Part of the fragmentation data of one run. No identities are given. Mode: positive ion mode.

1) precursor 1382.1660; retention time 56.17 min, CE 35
Product m/z  I(rel)
1166.5063  546
1360.5353  1000

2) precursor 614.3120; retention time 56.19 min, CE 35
Product m/z  I(rel)
251.2874  229
397.0710  207
500.7172  210
539.5245  218
556.3310  229
568.1655  354
595.7371  1000
596.6591  361
604.7980  235
605.7755  393

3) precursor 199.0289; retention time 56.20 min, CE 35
Product m/z  I(rel)
69.0133  165
81.0482  133
82.9891  277
93.0241  134
95.0408  182
97.0301  279
107.0191  193
111.0737  147
121.1026  132
157.9875  1000

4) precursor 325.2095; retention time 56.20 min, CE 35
Product m/z  I(rel)
184.1013  11
212.1467  27
213.1780  32
268.1729  809
269.1538  1000
280.2017  11
283.7821  14
307.1703  76

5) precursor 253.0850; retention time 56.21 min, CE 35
Product m/z  I(rel)
151.0840  510
195.1533  159
197.1261  123
208.9872  101
211.1525  102
224.0336  96
225.0713  212
234.2537  100
235.1588  1000
238.0198  153

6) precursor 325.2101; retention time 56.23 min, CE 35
Product m/z  I(rel)
212.0863  24
213.0965  21
268.1355  802
269.1578  1000
283.6945  19
289.3542  14
307.2139  124

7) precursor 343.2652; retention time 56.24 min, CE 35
Product m/z  I(rel)
181.1393  10
188.9009  15
217.1604  11
282.3183  16
301.8420  48
311.2805  12
319.8288  28
325.3379  1000

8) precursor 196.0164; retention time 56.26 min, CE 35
Product m/z  I(rel)
89.0225  47
133.1209  73
137.9964  887
139.1122  139
152.0126  58
154.9644  1000
162.9583  48
175.1982  150
177.1243  84
178.2037  70

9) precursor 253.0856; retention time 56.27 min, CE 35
Product m/z  I(rel)
151.0921  824
174.9383  92
176.8145  111
185.0154  85
195.1093  133
210.7732  147
212.1079  321
224.9787  148
234.9929  1000
238.1617  194

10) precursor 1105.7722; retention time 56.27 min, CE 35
Product m/z  I(rel)
1017.1974  1000
1048.6069  628
1059.2922  636
1067.2632  339
1088.2566  352

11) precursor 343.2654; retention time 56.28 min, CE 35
Product m/z  I(rel)
120.9664  35
243.2388  60
272.8898  40
296.7751  67
301.0473  52
302.1353  50
307.1924  107
311.0984  38
314.3718  1000
326.3780  38

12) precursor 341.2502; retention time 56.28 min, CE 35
Product m/z  I(rel)
121.0820  14
122.9943  16
135.1130  16
243.1547  17
247.2087  42
295.0874  18
299.1597  24
305.3405  37
312.3845  75
323.3044  1000

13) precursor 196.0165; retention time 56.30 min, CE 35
Product m/z  I(rel)
89.0874  71
133.1243  70
137.9649  874
138.9956  130
151.9522  105
154.9581  1000
163.0600  62
168.0268  52
177.1397  56
178.2260  112

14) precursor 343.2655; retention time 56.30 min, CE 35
Product m/z  I(rel)
171.1708  18
242.9962  15
247.1207  13
273.9234  14
301.3578  15
302.0383  30
306.8286  24
315.3603  122
325.3228  1000
326.3452  19

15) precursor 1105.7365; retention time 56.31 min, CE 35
Product m/z  I(rel)
1004.2305  329
1061.9724  81
1069.2584  1000
1087.5110  67
1088.6201  299

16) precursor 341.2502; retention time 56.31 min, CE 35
Product m/z  I(rel)
121.0490  23
135.0671  36
149.0833  21
173.1458  27
175.0321  24
247.2553  34
312.2933  59
313.3433  44
323.2538  1000
324.0557  42

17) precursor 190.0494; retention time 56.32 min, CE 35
Product m/z  I(rel)
105.9074  39
119.9974  21
134.1770  46
147.1442  38
148.9424  1000
162.1269  55
166.8375  30
169.1951  32
171.9871  506
173.1448  54

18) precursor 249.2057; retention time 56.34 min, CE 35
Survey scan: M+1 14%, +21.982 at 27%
Product m/z  I(rel)
100.8585  27
114.9305  270
116.9649  85
173.0119  1000
174.8889  69
193.1855  42
203.0735  16
208.1334  39
221.1967  30
231.0568  149

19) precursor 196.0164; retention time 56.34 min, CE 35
Product m/z  I(rel)
88.9796  40
133.0478  42
138.0701  1000
139.1567  112
151.9658  61
154.9243  714
172.9222  39
177.0459  40
178.1683  96
183.9574  88

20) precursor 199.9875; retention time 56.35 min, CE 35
Product m/z  I(rel)
82.9955  12
97.0327  13
98.0572  19
158.9001  1000
181.0691  16
182.0608  12

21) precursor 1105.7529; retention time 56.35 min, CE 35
Product m/z  I(rel)
737.8748  338
1049.4697  1000

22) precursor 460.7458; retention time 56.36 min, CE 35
Product m/z  I(rel)
310.1282  266
413.8988  198
414.8601  461
418.9030  890
419.7413  268
424.4253  328
429.1128  342
441.5119  469
442.4168  1000
443.4046  490

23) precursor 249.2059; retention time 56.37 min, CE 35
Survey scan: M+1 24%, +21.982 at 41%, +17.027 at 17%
Product m/z  I(rel)
100.8533  87
117.0138  165
158.9463  15
172.9418  1000
174.9661  112
193.2157  48
203.2531  25
208.0109  42
221.0879  16
231.1718  190

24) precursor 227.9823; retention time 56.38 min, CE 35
Product m/z  I(rel)
95.0293  10
121.9309  11
181.0110  17
186.9756  1000
193.2385  18
200.1548  20
207.2093  17
210.1997  41

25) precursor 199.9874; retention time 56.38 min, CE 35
Product m/z  I(rel)
84.0110  17
95.1143  12
158.9296  1000
181.9911  14

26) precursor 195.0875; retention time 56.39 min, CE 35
Product m/z  I(rel)
89.0243  73
110.0571  28
133.0790  114
135.0670  35
137.9744  1000
151.0811  77
151.8469  35
153.9465  98
163.0632  28
177.0427  205

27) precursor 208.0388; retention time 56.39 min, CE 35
Product m/z  I(rel)
133.0733  24
138.0716  56
148.1424  15
151.0784  41
151.9844  55
164.0050  26
166.9926  1000
184.9731  172
190.1349  77
193.2251  26

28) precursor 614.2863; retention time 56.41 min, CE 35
Product m/z  I(rel)
270.1819  298
372.2597  248
459.2399  518
479.3483  281
482.4403  312
483.1987  348
572.9819  1000
595.4435  719
596.4041  943
605.2603  662

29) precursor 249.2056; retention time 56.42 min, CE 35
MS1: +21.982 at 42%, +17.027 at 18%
Product m/z  I(rel)
101.0087  54
115.0160  250
117.0022  121
173.0262  1000
175.0011  71
193.2056  43
205.0620  32
206.9716  26
208.0745  56
231.0298  177

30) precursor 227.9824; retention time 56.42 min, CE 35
Product m/z  I(rel)
96.1206  14
115.9878  13
129.1212  14
182.0103  13
186.9026  1000
200.1129  17
207.0675  11
209.0709  26
210.1201  89
211.1334  11

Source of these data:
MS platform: LTQ-FT (Thermo Fisher Scientific)
Sample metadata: blank or medium control
Data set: LC-MS analysis of parsley
Repository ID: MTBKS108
